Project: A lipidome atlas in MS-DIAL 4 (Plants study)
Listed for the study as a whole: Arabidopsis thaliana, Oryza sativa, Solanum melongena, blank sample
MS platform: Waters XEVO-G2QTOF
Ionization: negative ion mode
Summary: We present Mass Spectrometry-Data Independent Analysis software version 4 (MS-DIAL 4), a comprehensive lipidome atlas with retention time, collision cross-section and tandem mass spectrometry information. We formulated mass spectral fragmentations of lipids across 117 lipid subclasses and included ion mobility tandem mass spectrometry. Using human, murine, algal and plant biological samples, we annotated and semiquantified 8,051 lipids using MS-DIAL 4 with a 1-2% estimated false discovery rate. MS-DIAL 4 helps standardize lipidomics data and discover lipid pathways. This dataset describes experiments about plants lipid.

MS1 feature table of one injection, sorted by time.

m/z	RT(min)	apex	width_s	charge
883.6727	6.22	6.4e2	6	-
741.6383	6.23	6.1e2	5	-
944.7198	6.23	5.0e2	4	-
874.6947	6.23	4.6e2	7	-
796.6680	6.23	3.5e2	4	-
973.6343	6.23	3.4e2	6	-
785.6712	6.23	2.5e2	5	-
101.9353	6.23	2.4e2	7	-
807.6162	6.25	7.1e2	5	-
822.6425	6.25	6.4e2	6	-
134.0342	6.25	3.3e2	7	-
973.6468	6.25	3.3e2	6	-
897.6944	6.25	3.2e2	7	-
601.5209	6.25	3.0e2	6	-
808.6605	6.25	2.6e2	6	-
866.6440	6.26	5.3e2	3	-
768.6795	6.26	4.9e2	5	1
913.7049	6.26	4.7e2	6	-
714.6093	6.26	3.5e2	4	-
798.6634	6.27	4.3e2	7	-
1032.7742	6.27	4.2e2	6	-
898.7026	6.27	3.7e2	4	-
1065.7371	6.27	3.4e2	6	-
1097.7536	6.27	2.4e2	5	-
322.7172	6.29	3.1e2	4	-
888.5076	6.29	2.6e2	7	-
231.9312	6.30	5.4e2	4	-
136.0554	6.30	3.7e2	5	-
672.4667	6.30	3.6e2	3	-
136.0504	6.31	3.9e2	7	-
696.4806	6.31	3.2e2	4	-
872.6614	6.31	3.1e2	3	-
1101.7786	6.31	7.9e2	7	-
123.0578	6.31	4.9e2	1	-
1092.7647	6.31	3.6e2	5	-
110.0395	6.31	3.1e2	12	-
1098.7501	6.31	2.8e2	3	-
137.0076	6.32	5.3e2	1	-
669.4512	6.32	5.2e2	2	-
1101.7665	6.32	5.1e2	9	-
